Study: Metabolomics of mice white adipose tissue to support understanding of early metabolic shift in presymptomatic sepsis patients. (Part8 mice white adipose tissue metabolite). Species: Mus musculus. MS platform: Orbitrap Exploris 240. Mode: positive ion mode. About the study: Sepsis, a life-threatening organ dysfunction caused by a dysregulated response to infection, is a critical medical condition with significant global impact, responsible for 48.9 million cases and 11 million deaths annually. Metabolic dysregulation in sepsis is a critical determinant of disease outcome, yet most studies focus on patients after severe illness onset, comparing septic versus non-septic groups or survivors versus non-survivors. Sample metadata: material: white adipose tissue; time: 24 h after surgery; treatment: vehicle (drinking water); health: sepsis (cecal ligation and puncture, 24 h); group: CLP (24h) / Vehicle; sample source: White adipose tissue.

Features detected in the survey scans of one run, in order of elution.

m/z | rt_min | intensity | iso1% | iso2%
503.830 | 6.00 | 8.2e5 | 57 | -
488.265 | 6.00 | 7.6e5 | - | -
870.426 | 6.00 | 7.5e5 | 97 | -
766.742 | 6.00 | 4.9e5 | - | -
507.268 | 6.00 | 4.8e5 | - | -
766.599 | 6.00 | 4.6e5 | - | -
658.340 | 6.00 | 4.5e5 | 95 | -
670.899 | 6.00 | 4.2e5 | - | -
332.218 | 6.00 | 3.8e5 | - | -
508.590 | 6.00 | 3.5e5 | - | -
670.649 | 6.00 | 2.7e5 | 104 | -
572.339 | 6.00 | 2.5e5 | - | -
256.175 | 6.01 | 1.5e6 | - | -
269.096 | 6.01 | 1.1e6 | - | -
251.106 | 6.01 | 1.0e6 | - | -
133.086 | 6.01 | 9.7e5 | - | -
274.213 | 6.01 | 9.2e5 | - | -
387.224 | 6.01 | 5.9e5 | - | -
89.060 | 6.01 | 5.0e5 | - | -
576.020 | 6.01 | 4.7e5 | - | -
417.246 | 6.01 | 4.4e5 | - | -
620.320 | 6.01 | 4.2e5 | 82 | -
766.456 | 6.01 | 4.2e5 | - | -
501.303 | 6.01 | 3.2e5 | - | -
913.818 | 6.01 | 2.9e5 | - | -
499.250 | 6.01 | 2.7e5 | - | -
177.112 | 6.01 | 2.6e5 | - | -
766.312 | 6.01 | 2.2e5 | - | -
685.616 | 6.02 | 1.3e6 | 46 | -
178.134 | 6.02 | 1.3e6 | - | -
685.365 | 6.02 | 9.8e5 | 99 | -
219.134 | 6.02 | 7.6e5 | - | -
304.187 | 6.02 | 6.2e5 | - | -
359.542 | 6.02 | 5.8e5 | - | -
476.625 | 6.02 | 5.4e5 | 97 | -
456.293 | 6.02 | 5.4e5 | - | -
269.110 | 6.02 | 5.4e5 | - | -
578.861 | 6.02 | 4.1e5 | - | -
714.434 | 6.02 | 4.1e5 | 125 | -
386.244 | 6.02 | 3.7e5 | - | -
306.148 | 6.02 | 3.6e5 | - | -
201.123 | 6.02 | 3.5e5 | - | -
689.222 | 6.02 | 3.4e5 | - | -
671.024 | 6.02 | 3.0e5 | 131 | -
359.229 | 6.02 | 2.7e5 | - | -
666.338 | 6.02 | 2.2e5 | - | -
914.152 | 6.02 | 2.1e5 | - | -
490.270 | 6.03 | 1.2e6 | 48 | -
575.817 | 6.03 | 9.4e5 | 71 | -
517.946 | 6.03 | 8.7e5 | 86 | -
324.189 | 6.03 | 7.2e5 | - | -
227.575 | 6.03 | 6.2e5 | - | -
213.160 | 6.03 | 5.6e5 | - | -
334.140 | 6.03 | 5.1e5 | - | -
689.054 | 6.03 | 4.1e5 | 96 | -
709.855 | 6.03 | 3.7e5 | 80 | -
395.193 | 6.03 | 3.6e5 | - | -
695.065 | 6.03 | 3.2e5 | - | -
526.361 | 6.03 | 3.1e5 | 58 | -
834.071 | 6.03 | 2.8e5 | - | -
645.831 | 6.03 | 2.7e5 | - | -
351.243 | 6.03 | 2.3e5 | - | -
648.689 | 6.04 | 1.7e6 | 110 | -
640.371 | 6.04 | 1.6e6 | 91 | -
345.213 | 6.04 | 6.9e5 | - | -
373.245 | 6.04 | 5.5e5 | - | -
553.800 | 6.04 | 4.5e5 | 70 | -
296.158 | 6.04 | 4.0e5 | - | -
251.137 | 6.04 | 3.7e5 | - | -
449.261 | 6.04 | 3.7e5 | - | -
589.321 | 6.04 | 2.8e5 | 91 | -
436.709 | 6.04 | 2.2e5 | - | -
292.133 | 6.05 | 1.1e6 | - | -
257.093 | 6.05 | 8.4e5 | - | -
461.759 | 6.05 | 5.5e5 | 49 | -
104.053 | 6.05 | 5.0e5 | - | -
732.436 | 6.05 | 3.9e5 | - | -
321.112 | 6.05 | 3.7e5 | - | -
313.186 | 6.05 | 3.2e5 | - | -
454.930 | 6.05 | 2.8e5 | - | -
375.187 | 6.05 | 2.7e5 | - | -
732.769 | 6.05 | 2.4e5 | - | -
633.354 | 6.05 | 2.2e5 | - | -
414.221 | 6.05 | 2.2e5 | - | -
643.292 | 6.05 | 2.0e5 | - | -
771.154 | 6.06 | 1.5e6 | 59 | -
770.904 | 6.06 | 1.1e6 | 113 | -
581.293 | 6.06 | 9.4e5 | 92 | -
275.100 | 6.06 | 9.4e5 | - | -
260.160 | 6.06 | 7.9e5 | - | -
442.757 | 6.06 | 7.7e5 | - | -
116.071 | 6.06 | 6.3e5 | - | -
643.342 | 6.06 | 6.1e5 | 45 | -
456.767 | 6.06 | 5.8e5 | - | -
430.302 | 6.06 | 4.8e5 | - | -
361.208 | 6.06 | 4.8e5 | - | -
600.850 | 6.06 | 3.8e5 | - | -
415.254 | 6.06 | 2.8e5 | - | -
404.920 | 6.08 | 1.2e6 | 97 | -
469.278 | 6.08 | 1.1e6 | - | -
822.735 | 6.08 | 1.1e6 | 122 | -
499.324 | 6.08 | 9.0e5 | - | -
442.266 | 6.08 | 8.7e5 | 12 | -
356.211 | 6.08 | 7.5e5 | - | -
350.174 | 6.08 | 7.1e5 | - | -
617.805 | 6.08 | 6.2e5 | - | -
617.554 | 6.08 | 5.3e5 | - | -
757.694 | 6.08 | 4.1e5 | 141 | -
464.248 | 6.08 | 3.9e5 | - | -
535.801 | 6.08 | 3.9e5 | 64 | -
688.047 | 6.08 | 3.6e5 | - | -
580.825 | 6.08 | 3.3e5 | - | -
117.091 | 6.08 | 2.7e5 | - | -
608.308 | 6.08 | 2.3e5 | - | -
302.111 | 6.09 | 1.6e6 | - | -
460.276 | 6.09 | 1.2e6 | 20 | -
532.282 | 6.09 | 1.2e6 | 62 | -
263.103 | 6.09 | 9.7e5 | - | -
563.665 | 6.09 | 7.2e5 | 86 | -
515.282 | 6.09 | 5.2e5 | - | -
513.289 | 6.09 | 3.5e5 | - | -
537.264 | 6.09 | 3.4e5 | - | -
524.275 | 6.09 | 3.2e5 | - | -
393.211 | 6.09 | 3.1e5 | - | -
848.486 | 6.09 | 2.5e5 | - | -
539.293 | 6.09 | 2.0e5 | - | -
494.273 | 6.10 | 1.8e6 | - | -
407.265 | 6.10 | 1.5e6 | 20 | -
300.199 | 6.10 | 1.2e6 | 36 | -
641.817 | 6.10 | 8.6e5 | 76 | -
386.719 | 6.10 | 7.6e5 | - | -
430.266 | 6.10 | 6.2e5 | - | -
318.203 | 6.10 | 5.1e5 | - | -
320.164 | 6.10 | 5.1e5 | - | -
614.675 | 6.10 | 4.3e5 | - | -
517.262 | 6.10 | 3.9e5 | - | -
382.197 | 6.10 | 3.8e5 | - | -
488.320 | 6.10 | 3.1e5 | - | -
500.258 | 6.10 | 3.1e5 | - | -
426.235 | 6.10 | 2.8e5 | - | -
163.977 | 6.10 | 2.5e5 | - | -
615.004 | 6.10 | 2.4e5 | 91 | -
445.241 | 6.10 | 2.4e5 | - | -
347.192 | 6.10 | 2.0e5 | - | -
599.391 | 6.11 | 1.5e6 | 33 | -
406.901 | 6.11 | 1.0e6 | 64 | -
594.843 | 6.11 | 8.0e5 | 70 | -
332.218 | 6.11 | 7.8e5 | - | -
277.118 | 6.11 | 7.4e5 | - | -
316.127 | 6.11 | 6.1e5 | - | -
690.380 | 6.11 | 5.6e5 | 73 | -
551.973 | 6.11 | 5.3e5 | 84 | -
377.186 | 6.11 | 4.5e5 | - | -
666.832 | 6.11 | 3.6e5 | 75 | -
529.347 | 6.11 | 3.5e5 | - | -
637.850 | 6.11 | 3.4e5 | 64 | -
740.438 | 6.11 | 3.2e5 | - | -
646.334 | 6.11 | 2.9e5 | 62 | -
391.235 | 6.11 | 2.7e5 | - | -
686.349 | 6.11 | 2.7e5 | - | -
488.801 | 6.11 | 2.6e5 | - | -
512.298 | 6.11 | 2.3e5 | - | -
378.202 | 6.11 | 2.1e5 | - | -
437.276 | 6.11 | 2.0e5 | - | -
232.174 | 6.12 | 1.8e6 | - | -
574.329 | 6.12 | 1.5e6 | 25 | -
451.267 | 6.12 | 1.5e6 | - | -
584.837 | 6.12 | 6.5e5 | - | -
584.586 | 6.12 | 5.5e5 | - | -
508.269 | 6.12 | 4.9e5 | 45 | -
779.113 | 6.12 | 4.7e5 | 145 | -
568.338 | 6.12 | 4.1e5 | - | -
892.317 | 6.12 | 3.7e5 | - | -
416.250 | 6.12 | 3.1e5 | - | -
744.100 | 6.12 | 2.6e5 | - | -
715.392 | 6.12 | 2.5e5 | - | -
113.096 | 6.12 | 2.3e5 | - | -
892.919 | 6.12 | 2.2e5 | - | -
158.027 | 6.12 | 1.9e5 | - | -
223.108 | 6.13 | 1.8e6 | - | -
502.290 | 6.13 | 1.3e6 | 55 | -
570.305 | 6.13 | 8.0e5 | 102 | -
322.176 | 6.13 | 7.4e5 | - | -
559.324 | 6.13 | 7.1e5 | - | -
714.351 | 6.13 | 6.2e5 | - | -
225.121 | 6.13 | 5.8e5 | - | -
471.311 | 6.13 | 5.7e5 | - | -
458.309 | 6.13 | 5.1e5 | 28 | -
645.376 | 6.13 | 4.2e5 | - | -
348.177 | 6.13 | 4.0e5 | - | -
902.316 | 6.13 | 3.8e5 | - | -
892.517 | 6.13 | 3.5e5 | - | -
902.918 | 6.13 | 3.3e5 | - | -
519.639 | 6.13 | 3.3e5 | - | -
619.373 | 6.13 | 3.1e5 | - | -
371.229 | 6.13 | 2.2e5 | - | -
466.265 | 6.13 | 1.9e5 | - | -
158.118 | 6.13 | 1.9e5 | - | -
235.111 | 6.14 | 1.8e6 | - | -
379.250 | 6.14 | 1.6e6 | 44 | -
